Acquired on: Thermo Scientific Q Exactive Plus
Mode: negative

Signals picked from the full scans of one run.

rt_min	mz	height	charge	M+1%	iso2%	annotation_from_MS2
0.75	332.9222	9.5e6	-	-	-
0.75	348.8961	9.2e6	-	-	-
0.75	180.9733	8.7e6	-	-	-
0.75	173.1046	7.9e6	1	6	-	C6H14N4O2 [M-H]-
0.75	280.9086	6.7e6	-	-	-
0.75	416.8836	5.8e6	-	-	-
0.75	196.9472	5.1e6	-	-	-
0.75	364.8700	4.4e6	-	-	-
0.75	500.8451	4.2e6	-	-	-
0.75	432.8574	4.2e6	-	-	-
0.75	400.9096	3.9e6	-	-	-
0.75	296.8827	1.6e6	-	-	-
0.75	130.9578	1.2e6	-	-	-
0.76	104.0354	3.1e7	-	-	-
0.76	527.0896	7.8e6	1	19	6	C18H23O18-
0.76	131.0464	7.8e6	-	-	-
0.76	102.9569	7.1e6	-	-	-
0.76	118.9307	1.9e6	-	-	-
0.76	549.0716	1.3e6	-	-	-
0.77	145.0620	2.3e7	-	-	-
0.77	132.0303	2.2e7	-	-	-
0.77	291.0838	2.2e7	1	9	-	EDTA, C10H16N2O8 [M-H]-
0.77	91.0038	1.8e7	-	-	-
0.77	237.0457	6.0e6	-	-	-
0.77	82.9720	4.3e6	-	-	-
0.77	245.0773	3.9e6	-	-	-
0.77	445.1573	3.6e6	-	-	-
0.77	313.0659	3.3e6	-	-	-
0.77	150.0522	3.2e6	-	-	-
0.77	128.0354	2.1e6	-	-	-
0.77	231.0109	2.1e6	-	-	-
0.77	154.0278	2.0e6	-	-	-
0.77	142.0204	1.7e6	-	-	-
0.77	324.0869	1.6e6	-	-	-
0.77	255.1061	1.6e6	-	-	-
0.77	205.0832	1.6e6	-	-	-
0.77	294.0859	1.6e6	-	-	-
0.77	110.9853	1.5e6	-	-	-
0.77	174.0886	1.4e6	-	-	-
0.77	181.0389	1.3e6	-	-	-
0.77	324.0778	1.3e6	-	-	-
0.77	131.0827	1.2e6	-	-	-
0.77	164.0567	1.2e6	-	-	-
0.77	126.0033	1.2e6	-	-	-
0.77	119.0543	1.2e6	-	-	-
0.78	377.0860	3.0e8	1	13	30
0.78	472.1109	2.3e7	1	16	67
0.78	215.0331	8.0e6	-	-	-
0.78	435.0445	5.2e6	1	15	58
0.78	451.0185	4.0e6	1	17	74
0.78	298.1146	3.9e6	-	-	-
0.78	569.1330	3.2e6	-	-	-
0.78	476.1044	2.5e6	-	-	-
0.78	217.0301	2.4e6	-	-	-
0.78	124.9914	1.8e6	-	-	-
0.78	453.1021	1.7e6	-	-	-
0.78	530.0701	1.3e6	-	-	-
0.78	571.1299	1.1e6	-	-	-
0.80	387.1147	4.2e8	1	14	3
0.80	421.0354	9.3e7	1	13	96
0.80	719.2022	5.0e7	1	28	34
0.80	460.1676	3.0e7	1	17	-
0.80	729.2312	2.8e7	1	29	8
0.80	80.9168	1.8e7	-	-	-
0.80	488.1627	1.6e7	1	22	-
0.80	446.1518	1.1e7	1	23	5
0.80	341.1089	1.1e7	1	14	-
0.80	466.1240	8.5e6	1	14	-
0.80	445.0734	8.4e6	1	16	30
0.80	474.1467	7.3e6	-	-	-
0.80	270.9670	5.8e6	-	-	-
0.80	461.0476	5.7e6	1	13	35
0.80	535.1521	5.5e6	-	-	-
0.80	439.0765	5.4e6	1	15	-
0.80	487.1785	4.9e6	1	17	-
0.80	225.0619	4.4e6	-	-	-
0.80	268.9693	3.7e6	-	-	-
0.80	175.9418	3.4e6	-	-	-
0.80	173.9440	3.0e6	-	-	-
0.80	260.9805	2.1e6	-	-	-
0.80	473.1627	2.0e6	1	15	-
0.80	693.1734	1.7e6	-	-	-
0.80	430.1569	1.4e6	-	-	-
0.80	487.2146	1.1e6	-	-	-
0.80	496.1791	1.1e6	-	-	-
0.81	404.1049	5.6e7	-	-	-
0.81	135.0300	2.0e7	-	-	-
0.81	455.1023	1.4e7	1	15	-
0.81	165.0405	8.7e6	-	-	-	C5H9O6-
0.81	193.0355	8.1e6	1	7	-	C6H9O7-
0.81	351.0573	7.2e6	-	-	-	C12H15O12-
0.81	179.0563	7.0e6	-	-	-
0.81	471.0762	6.7e6	1	13	-
0.81	195.0512	5.7e6	-	-	-	C6H12O7 [M-H]-
0.81	139.0071	5.4e6	-	-	-
0.81	175.0249	3.0e6	-	-	-
0.81	157.0136	2.4e6	-	-	-
0.81	89.0244	2.1e6	-	-	-
0.81	549.1679	1.6e6	-	-	-
0.81	126.9224	1.4e6	-	-	-
0.81	161.0457	1.4e6	-	-	-
0.81	101.0244	1.4e6	-	-	-
0.81	523.0897	1.3e6	-	-	-
0.82	266.0886	8.4e6	-	-	-
0.82	149.0457	3.6e6	-	-	-
0.82	119.0349	2.9e6	-	-	-
0.82	258.0562	2.1e6	-	-	-
0.82	359.0759	1.4e6	-	-	-
0.83	110.9758	6.2e6	-	-	-
0.83	369.1044	4.7e6	1	16	-	C13H21O12-
0.85	294.0388	8.3e8	1	4	13
0.85	116.9588	1.9e8	1	2	-
0.85	176.0072	1.3e8	1	3	9
0.85	295.0360	2.1e7	-	-	-
0.85	167.0213	5.6e6	-	-	-	Uric acid, C5H4N4O3 [M-H]-
0.85	298.0300	4.8e6	-	-	-
0.85	262.0692	4.1e6	-	-	-
0.85	382.0818	3.5e6	1	15	-
0.85	297.0315	2.8e6	-	-	-
0.85	117.9581	2.7e6	-	-	-
0.85	413.0714	2.4e6	-	-	-
0.85	275.0890	2.2e6	1	12	-	C10H15N2O7-
0.85	375.0034	1.9e6	-	-	-
0.85	625.1264	1.9e6	-	-	-
0.85	493.0352	1.6e6	-	-	-
0.85	247.0940	1.5e6	-	-	-
0.85	191.0201	1.4e6	-	-	-
0.85	177.0041	1.3e6	-	-	-
0.85	177.0068	1.3e6	-	-	-
0.85	544.1347	1.3e6	-	-	-
0.85	509.0089	1.3e6	-	-	-
0.85	509.0911	1.3e6	-	-	-
0.85	117.9558	1.2e6	-	-	-
0.86	180.0669	3.4e6	-	-	-
0.86	243.0627	1.2e6	-	-	-
0.86	147.0300	1.2e6	-	-	-
0.87	400.0922	5.5e7	1	15	3
0.87	124.0074	1.4e6	-	-	-
0.89	518.1238	2.3e6	1	16	-
0.90	138.9407	9.4e6	-	-	-
0.90	154.9147	5.5e6	1	2	8
0.90	256.9724	3.8e6	1	3	14
0.90	272.9463	3.3e6	-	-	-
0.90	390.9778	1.5e6	-	-	-
0.91	333.0232	4.3e6	-	-	-
0.91	175.0250	2.7e6	1	6	-
0.91	245.1145	1.5e6	-	-	-	C10H17N2O5-
0.91	214.9917	1.4e6	-	-	-
0.93	96.9601	2.2e7	-	-	-
0.93	353.0823	1.2e6	-	-	-
0.95	117.0194	9.5e6	1	4	-
0.95	197.9845	1.4e6	1	7	-
0.95	459.1360	1.2e6	1	22	-
0.97	130.0874	1.7e6	1	6	-
0.99	199.8815	1.2e6	-	-	-
1.00	105.9605	1.3e7	-	-	-
1.01	98.9560	1.2e6	-	-	-
1.06	116.9587	1.0e7	-	-	-
1.06	342.0234	7.2e6	1	4	14
1.06	138.9407	2.2e6	-	-	-
1.07	96.9601	3.0e7	-	-	-
1.07	105.9605	1.4e7	-	-	-
1.07	223.9920	1.4e6	-	-	-
1.09	229.8611	7.3e6	-	-	-
1.09	98.9560	1.3e6	-	-	-
1.10	347.8926	2.4e6	-	-	-
1.10	271.9769	1.2e6	-	-	-
1.11	96.9601	2.9e7	-	-	-
1.12	287.8364	3.6e7	1	4	18
1.12	285.8412	2.1e6	1	4	8
1.16	96.9601	2.0e7	-	-	-
1.19	96.9601	1.6e7	-	-	-
1.25	96.9602	1.1e7	-	-	-
1.25	88.9881	1.3e6	-	-	-
1.27	167.0213	3.5e7	1	5	-	Uric acid, C5H4N4O3 [M-H]-
1.27	151.0263	3.0e7	1	5	-
1.27	191.0201	1.8e7	1	6	-	C6H7O7-
1.27	147.0301	1.6e7	1	6	-	C5H7O5-
1.27	369.1043	1.3e7	1	13	3
1.27	243.0626	1.3e7	1	10	1
1.27	174.0410	8.8e6	1	6	-
1.27	135.0315	7.6e6	-	-	-	C5H3N4O-
1.27	111.0201	6.9e6	1	4	4
1.27	128.0355	6.8e6	1	6	-
1.27	289.0683	6.2e6	1	11	-
1.27	89.0245	5.4e6	1	3	-
1.27	217.1197	4.3e6	1	10	-
1.27	335.0500	3.8e6	-	-	-
1.27	202.0725	3.1e6	-	-	-	C8H12NO5-
1.27	245.1147	3.0e6	1	13	-
1.27	129.0196	2.7e6	-	-	-
1.27	201.0885	2.7e6	1	8	-	C8H13N2O4-
1.27	643.1735	2.6e6	1	32	8
1.27	531.1576	2.4e6	1	20	-	C19H31O17-
1.27	445.1570	2.3e6	1	17	-	C16H29O14-
1.27	119.0351	2.2e6	-	-	-
1.27	185.0935	2.1e6	1	7	-
1.27	229.0833	2.0e6	1	11	-
1.27	138.0198	2.0e6	-	-	-
1.27	122.0249	1.9e6	-	-	-
